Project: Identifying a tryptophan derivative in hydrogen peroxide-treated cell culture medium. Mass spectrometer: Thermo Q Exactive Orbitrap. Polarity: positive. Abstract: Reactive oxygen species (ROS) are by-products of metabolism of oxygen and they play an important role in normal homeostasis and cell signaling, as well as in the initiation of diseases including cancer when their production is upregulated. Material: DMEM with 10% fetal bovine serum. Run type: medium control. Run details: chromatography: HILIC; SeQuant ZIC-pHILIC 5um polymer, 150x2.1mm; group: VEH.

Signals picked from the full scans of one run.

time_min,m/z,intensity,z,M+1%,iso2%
8.95,306.0796,2.6e5,1,11,-
8.95,400.8864,5.6e4,-,-,-
8.95,221.0738,4.8e4,-,-,-
8.95,263.1454,3.7e4,-,-,-
8.95,466.2268,3.5e4,-,-,-
8.97,322.0535,6.0e4,-,-,-
8.97,112.0508,3.7e4,-,-,-
8.97,74.0854,2.8e4,-,-,-
9.00,74.0680,7.8e4,-,-,-
9.02,469.2754,5.3e4,-,-,-
9.02,116.0249,4.8e4,-,-,-
9.02,225.1091,4.6e4,-,-,-
9.02,116.1160,4.0e4,-,-,-
9.04,160.0340,6.0e4,-,-,-
9.04,125.0377,5.5e4,-,-,-
9.04,121.4540,3.5e4,-,-,-
9.04,241.0864,3.4e4,-,-,-
9.07,143.0689,2.4e5,-,-,-
9.07,242.1635,1.9e5,-,-,-
9.07,74.0906,1.1e5,-,-,-
9.07,224.0348,9.7e4,-,-,-
9.07,130.9665,7.9e4,-,-,-
9.07,141.0623,7.9e4,-,-,-
9.07,157.0967,7.2e4,-,-,-
9.07,121.4573,6.0e4,-,-,-
9.07,534.2528,5.9e4,-,-,-
9.07,163.0440,5.7e4,-,-,-
9.07,628.3252,5.6e4,-,-,-
9.07,243.1607,5.0e4,-,-,-
9.07,600.2818,4.9e4,-,-,-
9.07,218.1532,4.0e4,-,-,-
9.07,121.7122,3.8e4,-,-,-
9.07,72.0834,3.8e4,-,-,-
9.07,74.1085,2.6e4,-,-,-
9.09,124.0884,3.1e5,-,-,-
9.09,332.1739,3.0e5,-,-,-
9.09,120.0780,1.4e5,-,-,-
9.09,163.1104,1.4e5,-,-,-
9.09,241.1537,1.2e5,-,-,-
9.09,353.4324,6.1e4,-,-,-
9.09,225.0319,5.9e4,-,-,-
9.09,904.7913,5.9e4,-,-,-
9.09,279.2558,5.3e4,-,-,-
9.09,200.0609,5.3e4,-,-,-
9.09,628.3322,4.2e4,-,-,-
9.09,69.8136,3.3e4,-,-,-
9.12,165.0507,1.6e5,-,-,-
9.12,241.1665,1.6e5,-,-,-
9.12,236.1497,1.1e5,-,-,-
9.12,199.0639,1.0e5,-,-,-
9.12,327.1572,8.3e4,-,-,-
9.12,240.1569,6.6e4,-,-,-
9.12,237.1468,6.3e4,-,-,-
9.12,160.1067,6.2e4,-,-,-
9.12,124.0403,6.0e4,-,-,-
9.12,157.0798,5.1e4,-,-,-
9.12,120.1026,5.0e4,-,-,-
9.12,328.1603,4.7e4,-,-,-
9.12,234.1431,4.1e4,-,-,-
9.12,115.4056,4.1e4,-,-,-
9.12,88.3573,3.6e4,-,-,-
9.12,226.0329,3.4e4,-,-,-
9.12,100.5317,3.2e4,-,-,-
9.14,121.1596,3.2e5,-,-,-
9.14,121.0144,3.0e5,-,-,-
9.14,122.1574,1.7e5,-,-,-
9.14,122.0104,1.7e5,-,-,-
9.14,333.1709,1.6e5,-,-,-
9.14,144.0660,1.2e5,-,-,-
9.14,116.1387,1.1e5,-,-,-
9.14,116.0023,1.0e5,-,-,-
9.14,239.1598,1.0e5,-,-,-
9.14,166.0477,8.0e4,-,-,-
9.14,138.0522,6.7e4,-,-,-
9.14,120.7185,6.1e4,-,-,-
9.14,461.6266,4.3e4,-,-,-
9.14,133.8433,4.3e4,-,-,-
9.14,70.0763,4.0e4,-,-,-
9.14,78.2680,3.5e4,-,-,-
9.14,69.8128,2.9e4,-,-,-
9.16,194.1016,8.5e4,-,-,-
9.16,226.1954,4.6e4,-,-,-
9.16,186.9382,4.2e4,-,-,-
9.16,355.1171,3.7e4,-,-,-
9.16,256.1072,3.5e4,-,-,-
9.18,158.0919,2.5e5,-,-,-
9.18,162.1133,1.9e5,-,-,-
9.18,117.0974,1.8e5,-,-,-
9.18,330.1672,1.0e5,-,-,-
9.18,91.0296,5.1e4,-,-,-
9.18,122.1823,4.0e4,-,-,-
9.18,100.5307,2.8e4,-,-,-
9.18,466.2272,2.8e4,-,-,-
9.18,277.1790,2.8e4,-,-,-
9.18,449.2197,2.7e4,-,-,-
9.18,157.0806,2.7e4,-,-,-
9.21,129.1022,6.1e4,-,-,-
9.21,118.0550,4.9e4,-,-,-
9.21,266.0753,4.5e4,-,-,-
9.21,121.4575,4.4e4,-,-,-
9.21,383.2163,3.3e4,-,-,-
9.21,88.3576,3.1e4,-,-,-
9.23,130.1590,1.3e5,-,-,-
9.23,125.0708,6.8e4,-,-,-
9.23,291.6390,5.9e4,-,-,-
9.26,182.1244,3.1e5,1,14,-
9.26,189.1227,6.6e4,-,-,-
9.26,125.0380,6.5e4,-,-,-
9.26,437.1318,3.2e4,-,-,-
9.26,166.1068,3.2e4,-,-,-
9.26,461.6322,2.9e4,-,-,-
9.28,257.1486,2.7e4,-,-,-
9.28,244.1900,2.7e4,-,-,-
9.30,192.1573,1.5e5,-,-,-
9.30,174.1596,1.4e5,-,-,-
9.30,181.9465,1.1e5,-,-,-
9.30,253.1400,9.3e4,-,-,-
9.30,182.2140,8.1e4,-,-,-
9.30,401.1008,4.2e4,-,-,-
9.30,143.0813,3.9e4,-,-,-
9.30,123.0191,3.7e4,-,-,-
9.30,429.0995,3.6e4,-,-,-
9.30,215.2225,3.6e4,-,-,-
9.30,242.0181,3.5e4,-,-,-
9.30,191.9625,3.4e4,-,-,-
9.30,197.9363,3.1e4,-,-,-
9.30,192.2527,3.0e4,-,-,-
9.30,211.9258,3.0e4,-,-,-
9.30,131.1179,3.0e4,-,-,-
9.30,213.1589,2.9e4,-,-,-
9.30,271.0808,2.8e4,-,-,-
9.30,364.2681,2.7e4,-,-,-
9.33,118.0654,3.3e5,1,9,-
9.33,212.0394,1.8e5,-,-,-
9.33,101.0697,1.1e5,-,-,-
9.33,260.0576,1.1e5,-,-,-
9.33,256.0806,9.8e4,-,-,-
9.33,144.0961,9.8e4,-,-,-
9.33,403.1951,6.4e4,-,-,-
9.33,385.1356,5.7e4,-,-,-
9.33,129.0915,5.1e4,-,-,-
9.33,223.1295,5.1e4,-,-,-
9.33,213.0935,4.8e4,-,-,-
9.33,409.1756,4.4e4,-,-,-
9.33,229.1539,3.8e4,-,-,-
9.33,233.1342,3.7e4,-,-,-
9.33,206.0807,3.5e4,-,-,-
9.33,309.1119,3.4e4,-,-,-
9.33,186.1847,3.4e4,-,-,-
9.33,159.1572,3.2e4,-,-,-
9.33,112.0508,3.1e4,-,-,-
9.33,298.1134,2.9e4,-,-,-
9.33,129.0641,2.6e4,-,-,-
9.33,190.1011,2.6e4,-,-,-
9.33,213.1226,2.6e4,-,-,-
9.35,220.0702,3.3e5,-,-,-
9.35,127.0760,3.3e5,-,-,-
9.35,250.0501,2.6e5,-,-,-
9.35,156.0740,2.5e5,-,-,-
9.35,393.1677,2.0e5,1,18,23
9.35,121.0651,1.9e5,-,-,-
9.35,173.0813,1.3e5,-,-,-
9.35,363.1540,1.2e5,1,18,-
9.35,373.1811,1.0e5,-,-,-
9.35,175.0574,1.0e5,-,-,-
9.35,170.0920,8.9e4,-,-,-
9.35,298.0471,8.1e4,-,-,-
9.35,223.1069,7.8e4,-,-,-
9.35,288.2020,7.5e4,-,-,-
9.35,302.0801,6.1e4,-,-,-
9.35,220.0363,6.0e4,-,-,-
9.35,164.0703,5.0e4,-,-,-
9.35,199.0857,4.7e4,-,-,-
9.35,149.0231,3.9e4,-,-,-
9.35,301.1462,3.8e4,-,-,-
9.35,270.0847,3.4e4,-,-,-
9.35,582.2714,3.2e4,-,-,-
9.35,367.1173,3.1e4,-,-,-
9.35,236.0440,3.1e4,-,-,-
9.35,135.1169,3.1e4,-,-,-
9.35,176.0915,2.9e4,-,-,-
9.35,439.1268,2.8e4,-,-,-
9.35,147.9835,2.8e4,-,-,-
9.35,258.1092,2.8e4,-,-,-
9.38,192.1558,2.3e5,-,-,-
9.38,236.0715,2.2e5,-,-,-
9.38,136.1039,1.0e5,-,-,-
9.38,165.0923,9.1e4,-,-,-
9.38,218.1016,6.4e4,-,-,-
9.38,191.1108,6.0e4,-,-,-
9.38,137.0596,5.6e4,-,-,-
9.38,103.0546,5.1e4,-,-,-
9.38,102.0918,4.7e4,-,-,-
9.38,103.9556,4.0e4,-,-,-
9.38,107.0493,3.6e4,-,-,-
9.38,109.0651,3.4e4,-,-,-
9.38,199.1687,3.3e4,-,-,-
9.38,122.0966,3.2e4,-,-,-
9.38,121.9580,2.8e4,-,-,-
9.41,134.0811,2.2e5,-,-,-
